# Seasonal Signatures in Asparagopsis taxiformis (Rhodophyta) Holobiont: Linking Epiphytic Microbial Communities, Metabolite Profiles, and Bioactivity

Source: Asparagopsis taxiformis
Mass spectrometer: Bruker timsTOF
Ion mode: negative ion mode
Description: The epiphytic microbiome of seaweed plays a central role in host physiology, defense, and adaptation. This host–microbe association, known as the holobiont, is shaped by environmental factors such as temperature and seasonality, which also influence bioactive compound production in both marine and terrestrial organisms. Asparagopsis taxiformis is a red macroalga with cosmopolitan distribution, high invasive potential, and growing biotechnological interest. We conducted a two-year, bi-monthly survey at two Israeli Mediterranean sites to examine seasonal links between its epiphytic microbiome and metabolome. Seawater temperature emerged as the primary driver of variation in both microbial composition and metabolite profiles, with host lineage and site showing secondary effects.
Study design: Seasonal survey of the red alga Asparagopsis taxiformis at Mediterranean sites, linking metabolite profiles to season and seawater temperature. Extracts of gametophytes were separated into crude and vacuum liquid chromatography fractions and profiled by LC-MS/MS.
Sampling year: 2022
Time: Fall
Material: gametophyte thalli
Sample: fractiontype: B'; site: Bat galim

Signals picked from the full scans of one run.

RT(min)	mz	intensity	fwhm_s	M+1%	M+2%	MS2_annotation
8.47	908.829	9.3e3	15	29	39
8.53	241.218	3.1e5	7	17	-
8.53	523.583	5.1e4	6	-	-
8.53	521.585	5.1e4	6	-	-
8.53	305.198	4.4e4	34	24	-
8.53	269.824	4.2e4	6	-	-
8.53	519.587	2.7e4	6	-	-
8.53	489.190	2.7e4	6	28	-
8.53	525.581	2.4e4	6	-	-
8.53	216.833	2.3e4	7	-	-
8.53	487.192	2.3e4	7	-	-
8.53	553.254	2.2e4	8	34	100
8.53	872.852	2.2e4	11	23	-
8.53	267.826	2.2e4	6	-	-
8.53	271.822	2.0e4	6	-	-
8.53	452.582	1.9e4	12	-	-
8.53	240.752	1.8e4	7	-	-
8.53	238.754	1.8e4	7	-	-
8.53	281.249	1.8e4	13	20	-
8.53	533.407	1.8e4	8	41	14
8.53	250.754	1.7e4	7	-	-
8.53	450.584	1.6e4	13	-	-
8.53	252.752	1.6e4	7	-	-
8.53	539.595	1.5e4	6	-	-
8.53	541.594	1.3e4	6	-	-
8.53	952.778	1.2e4	8	20	98
8.53	218.831	1.1e4	7	-	-
8.53	214.835	1.1e4	7	-	-
8.53	480.577	9.4e3	6	-	-
8.53	454.580	9.3e3	7	-	-
8.53	448.585	9.2e3	7	-	-
8.53	701.595	9.1e3	8	53	-
8.53	764.922	9.1e3	15	23	38
8.53	372.673	8.8e3	6	-	-
8.53	478.579	8.8e3	6	-	-
8.53	846.846	8.7e3	8	-	-
8.53	714.966	7.1e3	8	22	-
8.53	160.843	6.7e3	8	-	-
8.53	301.161	6.5e3	7	-	-
8.53	286.741	6.4e3	9	-	-
8.53	236.756	6.2e3	9	-	-
8.53	844.848	6.2e3	8	-	-
8.53	248.756	5.3e3	7	-	-
8.53	242.791	4.8e3	58	-	-
8.53	244.828	4.4e3	31	-	-
8.53	240.792	4.0e3	27	-	-
8.53	932.873	3.9e3	9	-	-
8.53	796.890	3.9e3	19	-	-
8.56	279.233	3.6e4	6	20	-
8.56	353.307	3.4e4	7	24	-
8.56	269.249	8.6e3	8	-	-
8.56	687.579	7.7e3	8	54	-
8.56	918.857	7.4e3	8	-	-
8.61	433.333	7.8e3	6	31	-
8.61	429.248	4.7e3	76	33	-
8.68	800.898	5.6e3	12	-	-
8.68	509.600	5.6e3	5	-	-
8.68	511.598	4.7e3	5	-	-
8.69	484.306	4.4e3	6	-	-
8.71	465.306	3.9e3	6	-	-
8.73	734.910	5.3e3	7	-	-
8.75	307.196	3.8e3	35	-	-
8.77	352.323	1.8e4	7	-	-	C22H42NO2-
8.77	412.343	1.2e4	7	-	-
8.77	334.312	4.9e3	6	-	-
8.79	351.291	1.1e4	7	-	-
8.82	267.233	3.0e4	10	20	-
8.82	534.303	5.1e3	6	-	-
8.82	752.957	5.0e3	18	33	36
8.82	716.981	3.9e3	22	-	-
8.84	428.339	4.8e3	10	-	-
8.87	403.359	9.0e4	6	31	5
8.87	457.333	8.9e4	6	31	6
8.87	385.348	8.0e4	6	29	-
8.87	429.338	6.3e4	6	31	-
8.87	372.964	6.5e3	6	-	-
8.87	350.307	6.1e3	16	-	-
8.87	541.316	5.8e3	6	-	-
8.87	515.291	5.2e3	8	-	-
8.87	497.325	4.0e3	6	-	-
8.92	427.057	1.2e4	6	-	-
8.92	457.087	5.9e3	6	-	-
8.94	764.921	9.0e3	14	-	-
8.94	728.945	7.5e3	11	24	-
8.94	459.085	6.5e3	6	-	-
8.94	856.857	4.2e3	13	-	-
8.96	345.072	4.0e3	7	-	-
8.99	255.233	1.3e6	7	17	2
8.99	355.057	1.7e4	25	-	-
8.99	585.529	1.4e4	7	41	-
8.99	323.221	5.6e3	8	-	-
8.99	295.226	5.4e3	7	-	-
8.99	418.952	4.8e3	5	-	-
8.99	420.950	4.3e3	5	-	-
9.01	284.260	8.4e3	28	23	-
9.03	690.284	2.0e4	35	33	-
9.03	467.231	4.8e3	76	-	-
9.06	269.249	1.5e4	7	20	-
9.08	658.278	8.6e3	17	31	-
9.08	672.294	6.4e3	19	35	-
